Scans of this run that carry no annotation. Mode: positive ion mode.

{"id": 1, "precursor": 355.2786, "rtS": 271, "peaks": {"163.0754": 18, "216.7967": 9, "220.9449": 30, "287.1740": 19, "305.1938": 13, "319.0205": 6, "331.1288": 14, "332.2338": 18, "353.2040": 7, "353.2846": 10, "355.2807": 100}}

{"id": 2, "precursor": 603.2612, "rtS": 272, "peaks": {"147.0584": 10, "160.9904": 9, "233.0730": 14, "243.0959": 8, "261.1078": 25, "262.0730": 5, "287.8112": 10, "328.0553": 9, "336.6747": 10, "337.1144": 5, "337.1801": 9, "339.2176": 10, "341.2343": 4, "346.0739": 5, "357.2149": 7, "365.0657": 7, "365.1324": 100, "365.7199": 5, "366.0652": 5, "366.1114": 19, "366.1480": 16, "367.0853": 6, "367.1450": 6, "370.1725": 4, "392.8754": 3, "395.0912": 2, "396.2568": 5, "400.0923": 3, "417.0226": 8, "425.0081": 4, "439.1089": 7, "486.2108": 5, "512.1143": 6, "563.2958": 4, "565.9277": 7}}

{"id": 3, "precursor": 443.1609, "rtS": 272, "peaks": {"128.0392": 6, "160.9616": 10, "180.0787": 11, "206.9531": 9, "231.1031": 6, "233.0104": 6, "233.0776": 100, "234.0763": 7, "239.9602": 3, "265.2118": 5, "268.1541": 6, "287.0822": 5, "297.0877": 8, "340.2393": 8, "386.0099": 7, "389.1649": 8, "441.1571": 4, "441.3230": 6}}

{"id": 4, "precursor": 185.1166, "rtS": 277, "peaks": {"114.9511": 14, "140.8934": 8, "161.9726": 15, "167.1094": 14, "178.9459": 11, "181.1259": 14, "185.1145": 100}}

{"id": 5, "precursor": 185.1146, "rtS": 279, "peaks": {"105.0358": 14, "107.0894": 12, "116.1239": 4, "136.1624": 3, "144.1384": 7, "145.1209": 12, "181.0137": 7, "185.1150": 100}}

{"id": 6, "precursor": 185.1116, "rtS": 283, "peaks": {"83.8658": 100, "105.0297": 61, "110.0640": 59, "123.1188": 54, "143.9671": 39, "164.1072": 89, "179.0186": 69, "181.1269": 87}}

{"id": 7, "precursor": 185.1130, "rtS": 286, "peaks": {"105.0304": 13, "115.0352": 24, "144.1426": 10, "149.0920": 5, "160.9915": 13, "170.0613": 14, "181.1213": 21, "185.1153": 100}}

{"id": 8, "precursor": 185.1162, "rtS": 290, "peaks": {"101.0670": 25, "151.8301": 17, "152.9739": 28, "160.9645": 19, "163.1130": 24, "181.0165": 32, "185.1137": 100}}

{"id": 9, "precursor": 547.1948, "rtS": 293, "peaks": {"233.0788": 14, "234.0812": 4, "337.0039": 3, "337.1014": 100, "338.1066": 27, "339.1107": 3}}

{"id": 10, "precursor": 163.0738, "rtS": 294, "peaks": {"105.0191": 12, "105.0351": 26, "163.0723": 100}}

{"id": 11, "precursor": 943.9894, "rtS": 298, "peaks": {"136.0175": 3, "229.0306": 8, "233.0778": 10, "287.0165": 8, "325.1022": 5, "337.0851": 11, "337.1234": 6, "338.1021": 7, "346.8191": 8, "370.0659": 8, "382.1986": 3, "418.1562": 6, "480.9666": 8, "504.2034": 9, "627.3964": 6, "627.7429": 2, "635.0563": 2, "637.2456": 5, "663.2356": 5, "752.8882": 10, "757.3062": 6, "874.9453": 5, "901.9828": 3, "941.5592": 4, "943.9937": 100}}

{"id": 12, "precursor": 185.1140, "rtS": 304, "peaks": {"84.9599": 93, "85.0626": 19, "121.1019": 86, "161.9696": 81, "167.0664": 100}}

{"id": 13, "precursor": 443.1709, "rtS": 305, "peaks": {"132.0966": 19, "137.0211": 12, "233.0780": 100, "234.0186": 18, "234.0837": 30, "282.9945": 8, "287.1068": 12, "315.0650": 10, "333.0898": 10, "339.2249": 10, "351.0366": 7, "357.0764": 11, "389.0037": 5, "389.1599": 7, "397.0692": 9, "400.0976": 9, "403.0721": 13, "425.2777": 6, "441.2737": 8}}

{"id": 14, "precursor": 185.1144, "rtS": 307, "peaks": {"125.1189": 11, "126.8319": 5, "140.9988": 13, "161.9889": 13, "162.0107": 13, "163.1136": 10, "164.1855": 5, "167.0979": 18, "169.1238": 11, "185.1123": 100}}

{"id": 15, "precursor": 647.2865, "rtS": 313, "peaks": {"105.0323": 3, "149.0614": 3, "315.1231": 3, "336.9825": 3, "337.0145": 3, "337.1027": 100, "338.1100": 2, "437.1187": 5, "437.1928": 51, "438.1890": 14, "439.2004": 5, "627.2235": 2}}

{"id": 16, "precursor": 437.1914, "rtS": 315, "peaks": {"175.9406": 19, "233.0738": 20, "261.0708": 12, "267.1492": 11, "285.0774": 27, "334.0576": 29, "389.0839": 7, "393.2056": 8, "435.0887": 11, "435.2387": 15, "437.1907": 100}}

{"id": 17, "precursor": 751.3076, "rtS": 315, "peaks": {"126.9897": 4, "183.0728": 7, "209.0106": 6, "249.8998": 7, "303.1112": 5, "337.0966": 14, "357.2506": 7, "365.1308": 6, "371.2337": 2, "377.1224": 5, "407.1385": 4, "435.0523": 2, "435.2068": 7, "437.0774": 12, "437.1942": 100, "438.1152": 3, "438.1931": 25, "439.1959": 14, "460.3039": 3, "555.2363": 8, "576.9673": 4, "629.0987": 3, "711.8215": 4, "711.9212": 3, "711.9734": 8, "712.0153": 5, "712.9887": 3}}

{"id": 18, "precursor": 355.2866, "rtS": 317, "peaks": {"183.1416": 29, "233.0738": 52, "236.0896": 63, "237.0231": 51, "312.2108": 100, "314.1518": 70, "331.3203": 32, "353.0605": 22, "353.2123": 92, "353.2383": 73}}

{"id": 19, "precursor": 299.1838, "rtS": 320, "peaks": {"97.0846": 16, "151.1450": 51, "163.0822": 45, "174.1254": 54, "212.1400": 69, "215.0676": 57, "221.2222": 57, "239.0935": 76, "239.2263": 31, "257.1954": 48, "257.2357": 100, "271.1568": 13, "283.0251": 95, "297.2381": 53}}

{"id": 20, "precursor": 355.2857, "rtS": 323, "peaks": {"105.0330": 16, "191.1081": 12, "233.0842": 15, "273.1801": 8, "285.1219": 6, "296.2961": 15, "313.2828": 6, "319.8255": 4, "320.1012": 4, "331.1648": 14, "331.1952": 11, "332.2902": 9, "353.2705": 10, "355.2872": 100}}

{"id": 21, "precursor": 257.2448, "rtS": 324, "peaks": {"105.0308": 25, "220.2133": 9, "240.1635": 21, "240.2720": 19, "241.1124": 14, "247.0935": 16, "250.9285": 15, "257.2433": 100}}

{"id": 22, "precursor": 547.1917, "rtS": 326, "peaks": {"233.0771": 16, "234.0789": 2, "337.0211": 3, "337.1008": 100, "338.1062": 24}}

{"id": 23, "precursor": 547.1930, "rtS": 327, "peaks": {"233.0804": 16, "337.0212": 3, "337.1031": 100, "338.0392": 4, "338.1042": 15, "339.1175": 3}}

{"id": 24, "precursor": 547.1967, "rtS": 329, "peaks": {"233.0758": 14, "311.1876": 2, "330.7776": 2, "337.1038": 100, "338.1020": 17, "339.0875": 4}}

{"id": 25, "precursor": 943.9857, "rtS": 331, "peaks": {"233.0661": 13, "254.9943": 14, "337.0823": 8, "383.8549": 5, "408.2232": 7, "451.1454": 13, "454.9260": 10, "478.2177": 11, "499.0178": 11, "541.3132": 7, "663.3487": 25, "763.0226": 9, "867.4419": 6, "885.4372": 11, "943.9814": 100}}

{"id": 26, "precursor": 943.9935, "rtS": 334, "peaks": {"231.9234": 4, "328.9601": 8, "337.1056": 8, "339.0932": 4, "391.2594": 5, "435.1903": 5, "473.5706": 2, "509.0280": 9, "509.1530": 9, "535.2370": 5, "536.0668": 6, "596.8683": 6, "617.8835": 5, "631.1912": 9, "638.1218": 7, "651.0107": 6, "690.8782": 7, "802.8090": 3, "901.9346": 3, "909.3281": 8, "943.9810": 100}}

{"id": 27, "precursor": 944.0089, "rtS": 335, "peaks": {"218.0309": 26, "223.1255": 94, "244.0955": 49, "245.1438": 50, "295.1536": 62, "311.0126": 72, "333.0293": 100, "365.0942": 76, "454.9131": 62, "541.1680": 74, "550.9109": 54, "551.2188": 34, "621.0779": 57, "631.2443": 40, "646.9869": 25, "688.9628": 34, "898.9694": 59, "928.5753": 18}}

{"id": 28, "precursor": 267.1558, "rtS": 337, "peaks": {"184.9869": 16, "217.0999": 4, "221.1576": 13, "247.1144": 5, "249.1502": 15, "267.1535": 100}}

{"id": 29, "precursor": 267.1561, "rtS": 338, "peaks": {"80.9514": 77, "99.0412": 14, "155.1222": 75, "250.1485": 40, "251.1875": 100, "265.1418": 77}}

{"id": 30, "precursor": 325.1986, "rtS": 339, "peaks": {"88.0800": 28, "125.1351": 15, "177.1559": 46, "179.0009": 36, "247.2491": 20, "254.1999": 5, "266.2423": 18, "269.1296": 36, "291.1936": 11, "307.2624": 27, "325.1978": 100}}

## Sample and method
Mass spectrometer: maXis
Sample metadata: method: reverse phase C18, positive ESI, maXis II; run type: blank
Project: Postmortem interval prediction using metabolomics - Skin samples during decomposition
